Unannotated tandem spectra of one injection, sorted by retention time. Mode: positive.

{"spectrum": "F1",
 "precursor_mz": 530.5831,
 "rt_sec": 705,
 "peakList": [[226.951, 100], [495.328, 23], [482.516, 23], [430.920, 21], [90.974, 19], [242.919, 18], [362.931, 18], [309.111, 16], [350.742, 16], [460.266, 16], [526.966, 16], [312.956, 15], [239.123, 14], [528.561, 11]]}

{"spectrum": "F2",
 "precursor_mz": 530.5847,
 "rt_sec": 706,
 "peakList": [[226.950, 100], [158.962, 68], [527.388, 34], [528.548, 34], [91.047, 28], [496.331, 28], [228.956, 23], [395.270, 23], [227.951, 22], [465.375, 22], [226.988, 21], [509.350, 21], [528.463, 21]]}

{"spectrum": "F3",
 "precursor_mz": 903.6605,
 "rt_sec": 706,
 "peakList": [[226.951, 100], [770.850, 41], [362.928, 32], [634.875, 28], [575.256, 27], [158.961, 25], [702.861, 25], [430.914, 20], [566.882, 18], [520.240, 14], [607.285, 13], [838.830, 13], [887.561, 13], [872.566, 12], [216.925, 11], [437.186, 10], [661.295, 10], [903.647, 10], [663.318, 10], [631.099, 10], [228.065, 10], [324.191, 9], [480.545, 9], [516.285, 9], [565.414, 9], [566.252, 9], [591.270, 9], [625.324, 9], [143.940, 9], [270.310, 9], [452.519, 9], [207.952, 9], [361.244, 9], [495.551, 9], [577.227, 9], [243.942, 9]]}

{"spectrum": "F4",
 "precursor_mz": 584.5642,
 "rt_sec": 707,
 "peakList": [[582.404, 100], [226.950, 56], [158.970, 45], [582.626, 44], [379.911, 42], [447.903, 42], [242.926, 34], [582.902, 32], [582.573, 31], [206.186, 25], [352.894, 25], [272.194, 24], [549.367, 24], [266.983, 23], [200.951, 22], [173.882, 22], [283.329, 22], [244.008, 21], [290.880, 21], [314.989, 21], [494.002, 21], [475.004, 20], [504.355, 20], [554.375, 20], [362.923, 19], [582.488, 19], [227.957, 18], [321.856, 18], [580.638, 18], [536.586, 18], [279.900, 18], [409.929, 18], [430.907, 18], [449.169, 18], [583.021, 18], [311.933, 17]]}

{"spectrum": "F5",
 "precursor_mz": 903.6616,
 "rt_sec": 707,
 "peakList": [[226.950, 100], [770.841, 28], [575.262, 21], [702.861, 17], [362.926, 16], [566.883, 16], [498.891, 16], [430.909, 15], [634.881, 15], [158.965, 13], [294.940, 13], [661.304, 12], [531.256, 11], [885.537, 11], [520.243, 10], [515.237, 9], [420.193, 8], [577.265, 8], [576.263, 8], [398.167, 7], [279.208, 7], [662.299, 7], [519.246, 7], [159.970, 7], [314.901, 7], [625.261, 7], [459.225, 7], [547.268, 7], [422.893, 7], [505.209, 6], [804.517, 6], [422.248, 6], [516.253, 6], [632.509, 6], [881.876, 6], [901.684, 6]]}

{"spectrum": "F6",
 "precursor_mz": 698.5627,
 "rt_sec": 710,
 "peakList": [[226.952, 100], [430.912, 59], [566.891, 30], [498.899, 24], [362.923, 23], [158.963, 21], [696.626, 13], [227.960, 11], [364.938, 9], [437.357, 9], [502.500, 9], [698.562, 9], [421.067, 8], [564.942, 8], [602.525, 8], [640.618, 8], [192.129, 8], [374.308, 8], [422.882, 8], [628.983, 8], [413.301, 8], [294.940, 7], [420.349, 7], [630.536, 7], [193.129, 7], [695.516, 7], [149.026, 7], [311.297, 7], [560.515, 7], [632.881, 7], [696.558, 7], [290.213, 7], [695.448, 7], [263.184, 7], [361.185, 7], [262.179, 6]]}

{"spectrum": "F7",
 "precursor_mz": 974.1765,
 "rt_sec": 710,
 "peakList": [[494.565, 100], [226.951, 64], [495.565, 53], [362.926, 47], [430.919, 23], [294.938, 19], [702.862, 18], [158.964, 13], [770.861, 12], [498.899, 11], [566.886, 11], [838.839, 10], [437.182, 9], [200.955, 9], [311.258, 8], [839.829, 7], [198.121, 7], [410.224, 6], [482.288, 6], [634.877, 6], [378.246, 6], [441.867, 6], [838.333, 6], [320.865, 6], [569.401, 6], [495.384, 6], [562.962, 6], [910.745, 6], [227.953, 6], [717.564, 6], [816.635, 6], [467.540, 6], [298.918, 5], [494.738, 5], [550.222, 5], [910.663, 5]]}

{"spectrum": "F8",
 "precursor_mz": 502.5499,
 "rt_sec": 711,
 "peakList": [[226.949, 100], [500.516, 91], [431.914, 57], [499.366, 46], [265.957, 40], [430.913, 37], [158.966, 34], [184.890, 34], [294.954, 33], [368.993, 32], [460.251, 32], [430.377, 31], [114.045, 30], [227.955, 29], [298.972, 29], [437.251, 29], [371.172, 28], [438.927, 28], [297.076, 27], [148.000, 27], [466.311, 27], [478.324, 27], [132.986, 26], [495.211, 26], [301.171, 25], [199.088, 25], [291.349, 24], [405.370, 24], [381.200, 24], [462.273, 24], [216.919, 23], [437.186, 23], [436.965, 22]]}

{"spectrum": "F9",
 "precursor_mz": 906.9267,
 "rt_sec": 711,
 "peakList": [[226.950, 100], [903.568, 32], [904.565, 32], [634.869, 24], [702.867, 23], [661.303, 20], [362.929, 20], [430.915, 15], [770.857, 15], [576.269, 15], [498.895, 14], [575.266, 14], [566.887, 13], [538.249, 9], [662.301, 8], [591.249, 8], [498.946, 7], [838.875, 7], [827.529, 7], [520.241, 7], [577.273, 6], [886.563, 6], [549.317, 6], [158.966, 6], [360.700, 5], [575.174, 5], [473.231, 5], [543.359, 5], [635.898, 5], [99.988, 5], [336.012, 5], [447.026, 5], [456.877, 5], [485.229, 5], [499.960, 5], [173.072, 5]]}

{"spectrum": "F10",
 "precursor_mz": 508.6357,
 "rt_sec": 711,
 "peakList": [[256.262, 100], [493.481, 89], [506.565, 86], [371.159, 70], [228.249, 69], [239.993, 55], [439.157, 55], [425.286, 53], [441.143, 53], [335.680, 51], [121.102, 50], [284.282, 50], [286.860, 50], [242.921, 49], [443.143, 49], [226.946, 48], [255.278, 48], [315.152, 48], [501.193, 48], [200.954, 47], [453.804, 47], [215.789, 45], [492.480, 45], [507.130, 45], [224.241, 44], [237.243, 43], [254.287, 43], [494.467, 43], [505.505, 43], [476.298, 42], [271.319, 41], [506.481, 41], [236.236, 40], [301.168, 40], [506.521, 39], [506.810, 38]]}

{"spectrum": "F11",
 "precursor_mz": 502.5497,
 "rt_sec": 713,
 "peakList": [[500.518, 100], [227.952, 86], [226.949, 84], [184.888, 72], [388.848, 64], [320.869, 60], [228.959, 58], [369.008, 58], [252.883, 54], [226.982, 53], [239.932, 51], [129.987, 48], [228.136, 46], [362.924, 44], [438.230, 44], [195.775, 43], [445.239, 42], [160.971, 41], [437.156, 40], [371.159, 39], [185.892, 38], [301.178, 38], [186.886, 37], [499.357, 36]]}

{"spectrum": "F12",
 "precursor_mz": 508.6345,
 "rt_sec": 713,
 "peakList": [[506.564, 100], [256.260, 63], [155.073, 30], [449.667, 30], [489.828, 30], [492.546, 29], [506.619, 29], [451.787, 28], [301.174, 28], [454.498, 28], [268.305, 27], [439.149, 27], [443.209, 27], [216.919, 26], [233.132, 26], [257.271, 25], [135.000, 25], [236.229, 25], [475.286, 25], [295.285, 24], [297.323, 24], [371.157, 24], [392.127, 23], [506.524, 23], [282.322, 23], [284.288, 23], [301.205, 23], [326.348, 22], [100.084, 22], [443.285, 22], [440.153, 21], [505.326, 21], [466.494, 19], [506.461, 19], [505.517, 17]]}

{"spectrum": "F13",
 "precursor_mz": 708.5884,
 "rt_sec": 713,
 "peakList": [[495.265, 100], [663.452, 61], [664.456, 35], [496.270, 32], [551.326, 28], [552.332, 21], [439.204, 19], [607.389, 19], [226.950, 19], [705.476, 18], [430.905, 18], [158.969, 17], [705.625, 16], [371.166, 15], [603.501, 13], [704.615, 12], [706.576, 10], [553.331, 10], [608.394, 10], [633.390, 9], [172.113, 9], [419.239, 9], [438.155, 9], [576.539, 8], [383.138, 7], [559.487, 7], [705.803, 7], [494.557, 7], [705.583, 7], [634.873, 7], [686.388, 7], [687.133, 7], [311.134, 7], [341.259, 7], [468.531, 7], [130.161, 6]]}

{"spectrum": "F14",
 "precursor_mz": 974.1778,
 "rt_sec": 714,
 "peakList": [[494.563, 100], [226.951, 92], [495.564, 35], [362.928, 27], [770.853, 27], [430.914, 26], [566.883, 26], [838.836, 23], [158.966, 20], [498.898, 20], [496.556, 14], [313.205, 11], [702.858, 11], [294.935, 11], [634.875, 10], [839.841, 10], [635.881, 10], [702.579, 9], [312.220, 9], [603.467, 9], [203.066, 9], [704.874, 9], [167.145, 9], [431.915, 9], [227.946, 8], [685.446, 8], [703.450, 8], [828.824, 8], [366.897, 8], [839.346, 8], [908.313, 8], [306.199, 8], [420.895, 8], [466.049, 8], [466.527, 8], [776.568, 7]]}

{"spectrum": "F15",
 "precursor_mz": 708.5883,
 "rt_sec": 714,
 "peakList": [[663.453, 100], [495.265, 71], [551.328, 38], [496.268, 37], [664.455, 34], [552.329, 23], [439.201, 22], [607.390, 14], [608.387, 13], [665.455, 13], [497.268, 11], [609.398, 9], [705.471, 8], [226.951, 8], [158.964, 6], [666.461, 6], [384.143, 5], [704.617, 5], [687.464, 5], [327.084, 5], [362.929, 5], [553.332, 5], [388.280, 5], [440.206, 5], [371.162, 4], [472.130, 4], [330.853, 4], [704.456, 4], [312.297, 4], [472.904, 4], [349.230, 4], [490.286, 4], [496.349, 4], [252.112, 4], [558.801, 3], [643.104, 3]]}

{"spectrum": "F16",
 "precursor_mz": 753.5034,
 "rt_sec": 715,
 "peakList": [[685.434, 100], [686.441, 49], [711.379, 23], [226.950, 20], [709.384, 15], [710.382, 15], [712.379, 13], [687.441, 10], [535.264, 9], [362.936, 8], [498.904, 8], [750.580, 7], [671.200, 6], [726.465, 6], [727.501, 6], [749.490, 6], [750.521, 6], [735.821, 6], [132.087, 6], [158.965, 6], [702.860, 6], [749.542, 6], [278.208, 6], [495.233, 6], [653.315, 6], [605.399, 6], [663.469, 6], [134.998, 6], [193.082, 5], [688.625, 5], [277.104, 5], [279.075, 5], [430.908, 5], [682.630, 5], [751.627, 5], [686.618, 5]]}

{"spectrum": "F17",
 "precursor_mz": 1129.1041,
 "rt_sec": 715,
 "peakList": [[466.534, 100], [467.538, 29], [226.952, 12], [468.538, 11], [158.963, 5], [362.924, 5], [686.442, 4], [430.907, 4], [464.513, 4], [948.267, 4], [442.293, 3], [471.387, 3], [320.861, 3], [443.918, 3], [991.827, 3], [378.904, 3], [509.167, 3], [886.510, 3], [924.825, 3], [379.912, 3], [659.263, 3], [992.062, 3], [465.242, 3], [491.856, 3], [500.930, 3], [447.278, 3], [890.395, 3], [890.929, 3], [260.980, 3], [470.299, 3], [488.882, 3], [677.892, 3], [686.404, 3], [687.440, 3], [928.010, 3], [242.928, 3]]}

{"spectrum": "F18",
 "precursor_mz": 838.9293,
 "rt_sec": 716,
 "peakList": [[226.951, 100], [362.927, 39], [702.872, 30], [566.886, 27], [158.965, 23], [430.915, 20], [634.874, 19], [175.123, 14], [294.939, 14], [227.951, 12], [173.077, 11], [472.947, 10], [176.146, 9], [770.850, 7], [700.819, 7], [174.155, 7], [510.343, 7], [775.521, 7], [704.868, 6], [180.121, 6], [180.164, 6], [250.087, 6], [705.634, 6], [371.167, 6], [548.333, 6], [177.135, 6], [277.177, 6], [525.380, 6], [605.896, 6], [687.504, 6], [704.623, 6], [746.889, 5], [179.121, 5], [228.958, 5], [651.845, 5], [178.132, 5]]}

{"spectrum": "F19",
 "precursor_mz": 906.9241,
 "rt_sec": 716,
 "peakList": [[226.951, 100], [904.567, 31], [634.879, 27], [362.924, 24], [430.912, 21], [903.560, 21], [498.895, 18], [661.309, 17], [702.864, 15], [566.883, 15], [770.847, 15], [241.175, 13], [158.964, 13], [249.152, 13], [886.563, 12], [245.098, 12], [294.941, 11], [242.119, 11], [363.938, 11], [685.425, 11], [248.146, 10], [887.559, 10], [826.534, 10], [885.558, 9], [575.262, 9], [519.250, 9], [555.231, 9], [635.887, 8], [587.372, 8], [277.177, 8], [631.259, 7], [227.969, 7], [250.109, 7], [547.257, 7], [686.432, 7], [839.863, 7]]}

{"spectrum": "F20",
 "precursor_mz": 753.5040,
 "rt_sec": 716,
 "peakList": [[685.433, 100], [686.438, 66], [687.444, 17], [709.384, 13], [710.382, 8], [751.404, 8], [711.378, 8], [94.062, 7], [226.951, 7], [688.439, 6], [712.384, 6], [713.399, 5], [688.485, 5], [749.468, 5], [751.510, 5], [358.954, 5], [515.919, 5], [242.937, 4], [698.604, 4], [454.880, 4], [174.939, 4], [751.981, 4], [321.246, 4], [424.261, 4], [296.963, 4], [362.916, 4], [551.894, 4], [726.454, 4], [602.685, 4], [690.356, 4], [695.347, 4], [243.933, 4], [324.253, 4], [366.227, 4], [251.183, 4], [345.007, 4]]}

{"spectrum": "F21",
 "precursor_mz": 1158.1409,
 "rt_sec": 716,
 "peakList": [[494.564, 100], [495.566, 32], [685.438, 17], [498.900, 12], [496.573, 11], [226.950, 9], [430.913, 6], [158.963, 5], [398.791, 4], [566.886, 4], [213.914, 4], [686.445, 4], [495.122, 3], [1076.817, 3], [492.358, 3], [497.554, 3], [488.858, 3], [500.876, 3], [413.826, 3], [135.004, 3], [442.146, 3], [493.008, 3], [770.852, 3], [493.428, 3], [1077.803, 3], [493.777, 3], [621.449, 3], [663.474, 3], [267.107, 3], [459.927, 3], [721.571, 2], [833.838, 2], [1020.838, 2], [242.930, 2], [485.403, 2], [493.521, 2]]}

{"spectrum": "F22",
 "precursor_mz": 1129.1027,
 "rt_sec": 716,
 "peakList": [[466.534, 100], [467.536, 38], [468.540, 7], [685.440, 7], [158.964, 7], [226.953, 6], [148.953, 5], [466.470, 4], [728.810, 4], [465.842, 4], [540.931, 4], [472.904, 4], [466.414, 4], [634.863, 4], [430.051, 3], [464.388, 3], [468.406, 3], [751.130, 3], [465.379, 3], [467.310, 3], [362.932, 3], [469.914, 3], [515.885, 3], [909.321, 3], [447.911, 3], [624.349, 3], [216.919, 3], [470.382, 3], [566.890, 3], [625.857, 3], [839.824, 3], [297.234, 3], [301.216, 3], [471.382, 3], [643.390, 3], [742.594, 3]]}

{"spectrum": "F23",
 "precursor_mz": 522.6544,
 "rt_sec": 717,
 "peakList": [[520.579, 100], [430.914, 88], [480.510, 48], [362.925, 45], [271.321, 38], [403.157, 38], [454.973, 38], [330.852, 34], [520.406, 33], [270.274, 32], [388.856, 32], [406.684, 32], [268.285, 31], [363.190, 29], [467.402, 29], [320.864, 29], [184.888, 28], [464.506, 28], [218.907, 27], [460.913, 26], [498.990, 26], [270.314, 25], [454.888, 25], [481.527, 25], [226.945, 25], [464.388, 25], [153.163, 24], [520.519, 21], [385.172, 21]]}

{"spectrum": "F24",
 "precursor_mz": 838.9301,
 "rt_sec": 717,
 "peakList": [[226.951, 100], [566.887, 29], [634.875, 22], [430.910, 20], [175.118, 15], [702.859, 15], [685.433, 14], [362.921, 14], [158.959, 13], [173.077, 11], [174.124, 11], [177.137, 10], [498.900, 9], [704.866, 9], [176.142, 7], [770.846, 6], [319.106, 6], [135.088, 6], [701.421, 6], [511.346, 6], [553.357, 6], [105.034, 6], [294.936, 6], [510.349, 6], [179.121, 6], [687.472, 6], [379.190, 5], [507.291, 5], [692.165, 5], [161.018, 5], [182.191, 5], [638.050, 5], [803.867, 5], [149.105, 5], [178.137, 5], [198.042, 5]]}

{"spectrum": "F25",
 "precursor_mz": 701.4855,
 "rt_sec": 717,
 "peakList": [[226.949, 100], [430.913, 64], [158.963, 43], [362.925, 42], [698.491, 36], [698.988, 33], [431.916, 18], [498.899, 17], [699.493, 17], [685.435, 16], [294.939, 14], [634.856, 12], [361.199, 11], [663.516, 10], [287.767, 9], [635.821, 9], [632.419, 9], [495.262, 9], [611.135, 9], [698.632, 8], [669.463, 8], [602.516, 8], [156.949, 8], [332.240, 8], [614.513, 8], [408.247, 8], [221.183, 7], [425.881, 7], [577.499, 7], [669.509, 7], [228.952, 7], [345.151, 7], [376.317, 7], [401.214, 7], [548.453, 7], [584.506, 7]]}

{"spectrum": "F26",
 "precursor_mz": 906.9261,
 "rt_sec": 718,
 "peakList": [[226.951, 100], [904.558, 42], [634.878, 33], [903.562, 31], [702.865, 30], [362.921, 29], [241.175, 21], [770.850, 21], [498.899, 20], [576.267, 16], [885.543, 15], [158.966, 15], [685.431, 14], [826.533, 13], [661.307, 13], [242.921, 12], [862.578, 12], [516.248, 12], [575.271, 11], [241.147, 11], [566.886, 11], [636.900, 11], [244.262, 11], [294.943, 11], [547.276, 11], [886.544, 10], [523.165, 10], [249.112, 10], [302.315, 10], [591.257, 10], [173.843, 9], [587.251, 9], [838.834, 9], [143.089, 9], [543.265, 9], [839.864, 9]]}

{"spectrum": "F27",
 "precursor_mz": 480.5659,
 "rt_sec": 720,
 "peakList": [[256.263, 100], [228.230, 60], [109.104, 57], [226.959, 56], [48.956, 51], [200.196, 50], [344.999, 50], [309.067, 47], [433.382, 47], [176.788, 45], [324.800, 45], [343.139, 45], [477.335, 45], [216.928, 44], [422.843, 44], [284.297, 42], [408.387, 42], [410.436, 41], [417.143, 40], [478.242, 39], [107.081, 38], [209.188, 38], [288.807, 38], [384.774, 38], [237.162, 38], [285.304, 36], [395.170, 36], [441.301, 36], [442.882, 36], [411.122, 35], [158.963, 34], [413.061, 34], [414.996, 34], [229.236, 27]]}

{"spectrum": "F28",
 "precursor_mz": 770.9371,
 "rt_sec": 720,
 "peakList": [[226.952, 100], [430.912, 49], [498.902, 39], [158.964, 30], [566.890, 27], [634.874, 24], [108.081, 19], [362.925, 16], [685.438, 12], [109.077, 12], [727.476, 12], [228.961, 11], [499.918, 11], [728.481, 9], [159.967, 9], [227.954, 8], [500.907, 8], [538.910, 8], [113.108, 8], [134.996, 8], [473.085, 8], [683.554, 8], [702.857, 8], [108.055, 8], [294.946, 7], [499.963, 7], [69.924, 7], [568.893, 7], [601.517, 7], [111.092, 6], [200.951, 6], [232.273, 6], [298.913, 6], [357.066, 6], [768.568, 6], [378.307, 6]]}

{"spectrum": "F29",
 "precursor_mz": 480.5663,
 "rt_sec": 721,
 "peakList": [[228.233, 100], [256.266, 64], [391.186, 26], [256.302, 23], [411.117, 23], [433.760, 23], [393.156, 20], [478.517, 20], [284.287, 20], [366.014, 19], [441.293, 19], [473.349, 19], [463.411, 18], [229.229, 17], [347.179, 17], [465.525, 16], [478.376, 15]]}

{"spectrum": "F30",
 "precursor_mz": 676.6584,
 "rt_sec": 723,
 "peakList": [[588.489, 100], [495.261, 51], [663.448, 41], [574.484, 31], [589.491, 31], [439.201, 30], [226.954, 26], [532.463, 25], [551.320, 24], [664.460, 23], [350.262, 21], [490.422, 21], [673.602, 19], [496.272, 18], [607.397, 18], [658.572, 17], [466.532, 16], [575.498, 16], [507.160, 15], [294.950, 14], [268.960, 13], [434.359, 13], [179.105, 13], [346.271, 13], [574.838, 13], [462.397, 13], [315.183, 12], [337.253, 12], [333.943, 12], [552.341, 12], [482.972, 12], [590.488, 12], [474.933, 12], [673.664, 12], [125.039, 11], [576.495, 11]]}

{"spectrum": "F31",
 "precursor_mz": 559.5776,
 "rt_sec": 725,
 "peakList": [[226.947, 100], [504.324, 38], [556.470, 36], [268.087, 33], [545.940, 32], [172.110, 31], [254.285, 30], [352.897, 30], [557.448, 30], [146.980, 29], [262.251, 29], [539.521, 28], [310.338, 28], [557.360, 28], [178.161, 27], [270.277, 27], [556.897, 27], [557.502, 26], [502.878, 26], [300.243, 24], [218.131, 24], [323.350, 24], [420.874, 24], [540.552, 24], [216.922, 21], [490.075, 19]]}

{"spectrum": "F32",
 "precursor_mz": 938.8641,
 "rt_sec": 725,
 "peakList": [[226.951, 100], [158.965, 17], [362.924, 17], [770.855, 16], [566.881, 16], [277.175, 15], [430.918, 14], [702.866, 13], [627.213, 10], [494.558, 10], [686.430, 10], [363.924, 9], [460.828, 9], [551.198, 9], [936.551, 8], [936.594, 8], [294.941, 8], [174.938, 8], [935.540, 7], [936.910, 7], [158.093, 7], [112.151, 7], [278.151, 7], [279.151, 7], [556.867, 7], [660.268, 7], [934.572, 7], [259.924, 6], [277.139, 6], [504.458, 6], [523.603, 6], [689.530, 6], [149.140, 6], [281.133, 6], [563.764, 6], [685.424, 6]]}

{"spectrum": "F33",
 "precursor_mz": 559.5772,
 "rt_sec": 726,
 "peakList": [[226.951, 100], [557.441, 74], [542.487, 71], [357.176, 61], [405.170, 61], [280.270, 56], [355.906, 55], [315.279, 53], [296.295, 47], [226.976, 46], [421.271, 46], [352.897, 45], [490.423, 45], [427.168, 44], [216.918, 42], [411.341, 42], [524.866, 42], [185.177, 41], [532.519, 41], [158.957, 40], [240.274, 40], [422.868, 40], [526.330, 40], [551.876, 40], [556.348, 39], [354.899, 38], [449.921, 38], [557.412, 38]]}

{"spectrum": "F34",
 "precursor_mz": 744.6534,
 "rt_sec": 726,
 "peakList": [[676.584, 100], [677.591, 53], [658.582, 28], [378.294, 18], [226.953, 18], [490.423, 17], [698.568, 17], [699.580, 16], [421.357, 16], [420.343, 13], [153.092, 13], [588.492, 13], [494.572, 13], [532.488, 13], [741.549, 12], [422.309, 12], [678.592, 12], [659.574, 12], [709.379, 11], [533.481, 11], [434.360, 10], [327.258, 10], [261.209, 10], [679.607, 10], [477.431, 10], [216.922, 10], [602.505, 10], [110.031, 9], [375.280, 9], [390.333, 9], [498.187, 9], [742.535, 9], [68.070, 9], [291.261, 9], [339.336, 9], [677.395, 9]]}

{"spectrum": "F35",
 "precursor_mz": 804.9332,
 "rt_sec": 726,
 "peakList": [[146.117, 100], [430.915, 20], [226.950, 16], [566.889, 15], [362.927, 14], [158.965, 12], [498.899, 8], [802.628, 7], [606.771, 7], [275.177, 7], [466.501, 7], [430.336, 6], [447.093, 6], [227.021, 6], [362.964, 6], [57.982, 6], [395.203, 6], [523.604, 6], [243.937, 6], [265.964, 5], [294.947, 5], [369.207, 5], [640.950, 5], [709.366, 5], [234.106, 5], [275.078, 5], [762.737, 5], [229.963, 5], [499.906, 5], [801.627, 5], [147.964, 5], [363.936, 5], [507.140, 5], [734.554, 5], [431.915, 5], [538.607, 5]]}

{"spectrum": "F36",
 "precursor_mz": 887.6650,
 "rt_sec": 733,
 "peakList": [[591.260, 100], [609.270, 55], [226.951, 26], [608.260, 25], [592.263, 23], [885.552, 20], [549.245, 20], [550.252, 18], [610.275, 17], [531.238, 16], [548.241, 14], [536.235, 13], [559.228, 13], [593.265, 12], [521.255, 10], [869.558, 10], [362.924, 10], [532.241, 9], [610.526, 8], [503.246, 8], [827.549, 7], [430.911, 7], [617.472, 7], [158.962, 6], [141.002, 6], [560.241, 6], [535.227, 6], [651.861, 6], [719.840, 5], [458.021, 5], [452.219, 5], [870.557, 5], [339.002, 5], [477.223, 5], [549.545, 5], [550.329, 5]]}

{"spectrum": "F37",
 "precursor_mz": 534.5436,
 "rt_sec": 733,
 "peakList": [[226.950, 100], [532.547, 61], [281.295, 41], [532.354, 39], [531.527, 38], [430.913, 34], [329.273, 30], [518.552, 30], [201.999, 28], [495.308, 28], [456.792, 27], [158.967, 27], [363.949, 27], [265.986, 26], [318.808, 26], [414.186, 26], [143.084, 25], [329.002, 25], [256.257, 25], [336.800, 25], [354.885, 24], [490.361, 24], [432.923, 23], [436.973, 23], [531.390, 22], [227.951, 22], [299.058, 21], [319.800, 21], [352.080, 21], [425.097, 21], [471.784, 21], [482.536, 21], [505.997, 21], [362.933, 21]]}

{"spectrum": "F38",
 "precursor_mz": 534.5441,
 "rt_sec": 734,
 "peakList": [[532.541, 100], [226.949, 73], [158.960, 66], [498.893, 58], [146.990, 54], [519.518, 54], [292.972, 53], [495.543, 53], [532.349, 52], [230.938, 46], [284.295, 46], [254.277, 45], [140.957, 44], [263.142, 44], [311.928, 43], [281.296, 42], [285.288, 42], [466.969, 42], [532.459, 42], [182.780, 41], [227.956, 41], [243.058, 41], [531.404, 41], [312.185, 39], [444.366, 39], [506.651, 39], [237.160, 38], [250.248, 38], [354.383, 38], [452.845, 38], [532.856, 38], [531.553, 37], [294.937, 36], [531.174, 36], [531.350, 36], [500.486, 35]]}

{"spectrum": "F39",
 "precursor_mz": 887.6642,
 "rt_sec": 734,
 "peakList": [[591.260, 100], [592.260, 65], [609.269, 60], [885.553, 51], [549.244, 50], [226.951, 33], [608.264, 30], [610.274, 29], [531.235, 27], [560.239, 14], [577.249, 14], [515.249, 13], [611.268, 13], [559.234, 12], [532.241, 12], [548.244, 12], [476.250, 12], [294.936, 12], [534.485, 11], [590.241, 11], [550.250, 11], [575.261, 11], [362.920, 10], [558.224, 10], [827.533, 10], [363.940, 9], [158.965, 9], [355.298, 9], [612.534, 9], [593.266, 9], [748.614, 9], [502.262, 9], [530.230, 8], [175.036, 8], [362.952, 8], [499.444, 7]]}

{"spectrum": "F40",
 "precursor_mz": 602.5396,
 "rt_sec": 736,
 "peakList": [[534.482, 100], [535.485, 57], [600.530, 27], [226.948, 25], [158.961, 20], [536.490, 16], [210.118, 11], [202.092, 10], [333.016, 9], [556.506, 9], [362.925, 8], [369.256, 8], [285.826, 8], [533.519, 8], [537.258, 8], [392.139, 7], [583.510, 7], [376.371, 7], [417.208, 7], [593.298, 7], [598.646, 7], [242.270, 7], [520.565, 7], [537.497, 7], [600.343, 7], [363.922, 6], [581.321, 6], [599.878, 6], [565.417, 6], [566.883, 6], [430.915, 5], [600.602, 5]]}

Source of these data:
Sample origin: Cyanobacteria
Acquired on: maXis
Preparation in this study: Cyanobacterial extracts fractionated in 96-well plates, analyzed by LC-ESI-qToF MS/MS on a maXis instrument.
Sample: method: LC-ESI-qToF MS/MS, maXis
Dataset: Cyanobacteria
